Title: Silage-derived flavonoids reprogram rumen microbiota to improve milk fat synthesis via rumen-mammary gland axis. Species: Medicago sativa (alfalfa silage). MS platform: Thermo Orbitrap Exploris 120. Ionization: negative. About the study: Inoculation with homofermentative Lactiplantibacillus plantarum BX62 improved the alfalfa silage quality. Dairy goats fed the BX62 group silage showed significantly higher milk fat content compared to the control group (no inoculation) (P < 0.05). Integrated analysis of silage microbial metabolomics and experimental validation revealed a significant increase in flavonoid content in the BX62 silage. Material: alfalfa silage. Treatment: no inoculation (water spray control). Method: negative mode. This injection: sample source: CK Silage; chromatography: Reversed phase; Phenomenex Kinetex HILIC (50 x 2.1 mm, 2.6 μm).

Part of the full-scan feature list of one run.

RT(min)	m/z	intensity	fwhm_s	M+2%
4.03	295.0236	4.2e6	3	-
4.03	259.1903	1.7e6	6	-
4.03	392.2550	1.7e6	3	-
4.03	461.1106	1.6e6	5	-
4.03	299.1488	1.2e6	3	-
4.03	338.1721	1.2e6	4	-
4.03	437.2527	1.1e6	12	-
4.03	484.2896	9.5e5	6	-
4.04	239.1643	7.5e6	4	-
4.04	367.1052	4.9e6	6	-
4.04	326.2324	4.4e6	3	-
4.04	269.1383	1.5e6	4	-
4.04	557.2369	1.3e6	5	-
4.04	317.1748	1.5e6	3	-
4.04	400.3054	1.5e6	3	-
4.05	187.1331	2.8e6	3	-
4.06	809.4309	5.6e6	6	-
4.06	297.2059	5.1e6	3	-
4.06	442.3165	3.2e6	5	-
4.06	783.4505	1.2e6	4	-
4.06	394.2420	1.0e6	3	-
4.06	273.0758	4.7e6	5	-
4.06	939.4541	3.2e6	4	19
4.06	427.2320	3.1e6	4	-
4.06	257.0809	2.0e6	2	-
4.06	517.3155	1.8e6	3	-
4.06	343.2473	1.7e6	8	-
4.06	527.2301	1.5e6	5	-
4.06	285.1695	1.2e6	6	-
4.07	141.0161	2.5e6	22	-
4.07	185.1175	2.2e6	5	-
4.07	535.2648	1.5e6	3	-
4.07	243.1590	1.2e6	3	-
4.08	211.1330	4.8e6	3	-
4.08	197.1174	1.2e6	5	-
4.08	627.2419	9.6e5	9	-
4.08	581.2869	1.2e6	7	-
4.08	779.4419	1.1e6	2	-
4.08	954.4627	1.1e6	4	-
4.09	143.1070	3.4e6	3	-
4.09	381.1586	3.4e6	7	-
4.09	121.0289	2.5e6	13	-
4.09	75.4942	2.1e6	3	-
4.09	533.3830	1.7e6	3	-
4.09	418.6922	1.2e6	5	-
4.09	269.0807	7.5e6	3	-
4.09	709.4502	6.5e6	3	10
4.09	794.4433	5.5e6	3	-
4.09	342.2269	5.3e6	3	-
4.09	374.1955	4.3e6	4	-
4.09	360.2164	3.8e6	3	-
4.09	929.6326	2.6e6	3	28
4.09	383.1556	2.3e6	7	-
4.09	408.1775	2.0e6	7	-
4.09	273.1695	1.6e6	4	-
4.09	1104.6569	1.2e6	2	-
4.09	809.9318	1.1e6	3	-
4.09	709.4138	9.9e5	3	-
4.10	355.2473	7.2e6	9	-
4.10	403.2688	3.8e6	4	-
4.10	969.9676	2.6e6	3	-
4.10	706.4098	2.0e6	3	-
4.10	411.2365	1.5e6	6	-
4.10	333.1329	1.3e6	6	-
4.10	376.3054	1.3e6	3	-
4.10	475.2679	9.9e5	13	-
4.10	455.2627	9.6e5	11	-
4.11	661.3570	4.3e6	5	-
4.11	542.2715	3.7e6	4	-
4.11	311.2117	3.1e6	2	-
4.11	418.1905	2.5e6	5	-
4.11	392.2554	2.3e6	3	-
4.11	357.2633	2.2e6	3	-
4.11	476.2995	1.4e6	5	-
4.11	599.2963	1.1e6	16	-
4.11	639.3355	9.9e5	4	-
4.11	463.2317	9.9e5	4	-
4.11	245.1747	9.8e5	3	-
4.11	419.2748	9.6e5	2	-
4.11	793.3982	7.7e6	4	15
4.11	237.1485	3.4e6	5	-
4.11	728.4043	2.3e6	3	-
4.11	695.3987	1.9e6	4	-
4.11	881.4329	1.7e6	3	-
4.11	837.3868	1.2e6	5	-
4.11	352.2107	9.8e5	3	-
4.12	468.3249	5.3e6	3	-
4.12	447.2370	2.4e6	6	-
4.12	72.6034	2.2e6	1	-
4.12	571.3387	1.6e6	3	-
4.12	598.3573	1.1e6	3	-
4.12	155.1070	1.1e6	3	-
4.12	662.8589	1.1e6	3	-
4.12	327.1811	9.7e5	4	-
4.13	474.2842	7.2e6	5	-
4.13	386.2529	1.6e6	4	-
4.13	721.4159	1.4e6	2	-
4.13	624.2496	1.1e6	8	-
4.13	609.2440	9.6e5	10	-
4.13	249.1485	5.7e6	3	-
